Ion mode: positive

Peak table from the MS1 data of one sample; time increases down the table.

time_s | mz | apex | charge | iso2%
717 | 158.965 | 5.4e1 | - | -
717 | 139.991 | 4.0e1 | - | -
717 | 616.483 | 1.3e1 | - | -
718 | 545.395 | 1.1e1 | - | -
718 | 269.198 | 7.1e0 | - | -
718 | 579.295 | 4.5e1 | - | -
718 | 182.971 | 1.8e1 | - | -
718 | 486.147 | 1.5e1 | - | -
718 | 165.984 | 8.1e0 | - | -
719 | 415.315 | 4.1e1 | - | -
719 | 113.967 | 3.9e1 | - | -
719 | 436.290 | 1.9e1 | - | -
719 | 101.508 | 7.1e0 | - | -
720 | 371.285 | 2.9e1 | - | -
720 | 112.520 | 2.1e1 | - | -
720 | 101.013 | 1.0e1 | - | -
721 | 456.305 | 1.6e1 | - | -
721 | 616.467 | 9.1e0 | - | -
722 | 468.396 | 3.2e1 | - | -
722 | 393.329 | 3.2e1 | - | -
722 | 111.982 | 1.1e1 | - | -
722 | 459.337 | 2.5e1 | - | -
723 | 579.296 | 4.4e1 | - | -
723 | 446.320 | 2.5e1 | - | -
723 | 507.285 | 2.0e1 | - | -
723 | 489.159 | 1.7e1 | - | -
723 | 353.305 | 7.2e0 | - | -
724 | 441.364 | 2.2e1 | - | -
724 | 572.446 | 2.1e1 | - | -
724 | 480.315 | 1.5e1 | - | -
724 | 117.964 | 1.1e1 | - | -
725 | 143.962 | 4.0e1 | - | -
725 | 415.226 | 2.6e1 | - | -
725 | 140.998 | 2.0e1 | - | -
725 | 532.394 | 1.7e1 | - | -
726 | 141.959 | 3.9e1 | - | -
726 | 349.302 | 3.5e1 | - | -
726 | 423.340 | 3.2e1 | - | -
726 | 113.970 | 3.2e1 | - | -
726 | 446.328 | 2.2e1 | - | -
726 | 434.253 | 1.8e1 | - | -
726 | 142.992 | 1.2e1 | - | -
726 | 101.510 | 7.4e0 | - | -
726 | 371.282 | 3.8e1 | - | -
727 | 415.301 | 5.4e1 | - | -
727 | 143.966 | 3.4e1 | - | -
727 | 488.371 | 1.5e1 | - | -
727 | 573.436 | 8.1e0 | - | -
727 | 292.265 | 7.4e0 | - | -
727 | 396.342 | 5.4e1 | - | -
727 | 297.153 | 1.1e1 | - | -
727 | 158.006 | 8.5e0 | - | -
728 | 468.387 | 3.1e1 | - | -
728 | 411.363 | 1.8e1 | - | -
728 | 179.000 | 8.1e0 | - | -
728 | 144.984 | 7.1e0 | - | -
728 | 433.243 | 3.5e1 | - | -
728 | 111.524 | 3.5e1 | - | -
728 | 115.969 | 2.4e1 | - | -
728 | 140.955 | 9.4e0 | - | -
728 | 169.980 | 7.1e0 | - | -
729 | 484.386 | 5.4e1 | - | -
729 | 113.019 | 2.3e1 | - | -
729 | 112.518 | 1.9e1 | - | -
730 | 336.293 | 5.3e1 | - | -
730 | 110.020 | 3.8e1 | - | -
730 | 313.239 | 3.7e1 | - | -
730 | 433.238 | 3.1e1 | - | -
730 | 467.364 | 2.2e1 | - | -
731 | 113.966 | 3.7e1 | - | -
731 | 424.370 | 4.6e1 | - | -
731 | 291.257 | 3.0e1 | - | -
731 | 305.270 | 1.8e1 | - | -
731 | 262.151 | 9.1e0 | - | -
732 | 111.520 | 2.5e1 | - | -
732 | 159.971 | 1.0e1 | - | -
732 | 276.632 | 8.1e0 | - | -
732 | 100.955 | 7.6e0 | - | -
732 | 102.031 | 6.1e0 | - | -
733 | 349.304 | 2.8e1 | - | -
734 | 139.991 | 4.8e1 | - | -
734 | 144.983 | 8.9e0 | - | -
734 | 140.995 | 2.3e1 | - | -
734 | 158.008 | 1.3e1 | - | -
735 | 436.295 | 1.3e1 | - | -
736 | 489.148 | 6.1e0 | - | -
736 | 184.990 | 3.7e1 | - | -
737 | 241.890 | 2.3e1 | - | -
737 | 100.015 | 1.2e1 | - | -
737 | 137.969 | 1.1e1 | - | -
737 | 183.969 | 8.1e0 | - | -
737 | 520.361 | 7.1e0 | - | -
737 | 349.297 | 2.0e1 | - | -
737 | 130.972 | 1.4e1 | - | -
738 | 340.361 | 7.1e0 | - | -
738 | 178.994 | 7.1e0 | - | -
738 | 113.965 | 3.0e1 | - | -
738 | 165.989 | 1.8e1 | - | -
739 | 128.954 | 1.7e1 | - | -
739 | 579.308 | 3.3e1 | - | -
